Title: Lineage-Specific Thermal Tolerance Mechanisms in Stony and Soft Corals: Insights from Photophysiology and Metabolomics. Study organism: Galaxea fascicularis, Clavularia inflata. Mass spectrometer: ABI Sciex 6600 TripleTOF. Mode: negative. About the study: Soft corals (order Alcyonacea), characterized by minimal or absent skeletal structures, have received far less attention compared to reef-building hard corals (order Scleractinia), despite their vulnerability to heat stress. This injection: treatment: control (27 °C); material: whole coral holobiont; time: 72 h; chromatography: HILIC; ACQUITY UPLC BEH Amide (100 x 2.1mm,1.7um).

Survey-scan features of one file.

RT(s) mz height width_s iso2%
125 171.030 9.6e5 16 -
125 140.986 6.5e5 3 -
125 518.370 1.3e7 5 -
125 243.017 5.2e6 15 -
125 135.045 4.9e6 9 -
125 247.008 3.5e6 17 -
125 492.310 3.4e6 12 -
125 248.582 2.1e6 11 -
126 230.997 6.4e6 20 -
126 523.256 1.9e6 11 -
126 165.056 1.7e6 17 -
126 214.992 1.4e6 7 -
126 355.191 1.2e6 15 -
126 118.927 1.1e6 12 -
126 214.007 1.1e6 12 -
126 202.036 9.2e5 8 -
126 477.310 9.2e5 3 -
126 497.167 9.2e5 5 -
126 83.001 8.0e5 15 -
126 327.233 7.5e5 3 -
127 409.043 2.8e6 20 -
127 478.295 1.7e6 14 -
127 112.004 1.2e6 17 -
127 85.001 1.1e6 40 -
127 363.180 1.0e6 6 -
127 126.020 8.3e5 7 -
127 157.062 1.1e7 5 -
127 245.041 2.3e6 6 -
127 406.043 2.0e6 18 -
127 153.031 1.2e6 11 -
127 1044.545 7.9e5 4 -
127 96.057 7.3e5 8 -
128 129.019 6.1e6 19 -
128 154.015 2.2e6 5 -
128 308.037 2.1e6 5 -
128 127.051 2.0e6 6 -
128 260.024 1.6e6 18 -
128 241.073 1.6e6 11 -
128 168.014 1.0e6 13 -
128 161.036 9.3e5 35 -
